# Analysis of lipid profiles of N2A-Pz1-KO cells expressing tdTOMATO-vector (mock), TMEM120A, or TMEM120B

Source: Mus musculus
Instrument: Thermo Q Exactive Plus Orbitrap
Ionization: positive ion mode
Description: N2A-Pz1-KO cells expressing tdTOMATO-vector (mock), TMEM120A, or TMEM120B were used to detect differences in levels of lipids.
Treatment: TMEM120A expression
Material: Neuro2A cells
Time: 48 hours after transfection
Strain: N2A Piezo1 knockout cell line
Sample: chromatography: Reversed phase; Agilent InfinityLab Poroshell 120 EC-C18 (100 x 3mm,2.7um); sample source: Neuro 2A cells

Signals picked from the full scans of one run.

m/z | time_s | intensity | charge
867.776 | 1046 | 9.8e5 | 1
862.821 | 1047 | 1.1e7 | 1
448.326 | 1047 | 1.0e6 | 1
369.351 | 1051 | 1.3e8 | 1
680.632 | 1051 | 2.5e6 | -
703.708 | 1051 | 1.1e6 | 1
675.676 | 1052 | 2.6e7 | 1
674.670 | 1052 | 1.7e6 | -
642.617 | 1052 | 9.3e5 | 1
860.889 | 1052 | 8.8e5 | -
668.633 | 1053 | 1.4e7 | 1
880.831 | 1053 | 5.9e6 | 1
888.836 | 1053 | 1.8e6 | 1
681.635 | 1054 | 1.3e6 | 1
906.847 | 1055 | 7.6e6 | 1
850.821 | 1055 | 1.0e6 | 1
673.588 | 1056 | 1.5e6 | 1
932.862 | 1057 | 4.3e6 | 1
958.878 | 1061 | 1.1e6 | 1
821.795 | 1066 | 9.9e5 | 1
843.776 | 1067 | 1.6e6 | 1
908.899 | 1067 | 1.1e6 | 1
922.914 | 1067 | 1.0e6 | 1
838.821 | 1067 | 1.4e7 | 1
565.555 | 1068 | 1.9e6 | 1
537.523 | 1068 | 8.7e5 | -
864.836 | 1070 | 1.7e7 | 1
870.795 | 1070 | 1.2e6 | -
934.914 | 1070 | 1.2e6 | 1
948.930 | 1070 | 1.0e6 | 1
869.791 | 1072 | 2.0e6 | -
890.852 | 1074 | 7.1e6 | 1
895.807 | 1076 | 9.0e5 | 1
908.863 | 1080 | 2.5e6 | 1
916.868 | 1080 | 1.1e6 | 1
934.878 | 1083 | 3.8e6 | 1
696.664 | 1083 | 1.0e6 | 1
960.894 | 1085 | 2.4e6 | 1
866.852 | 1096 | 8.2e6 | 1
871.807 | 1096 | 1.4e6 | 1
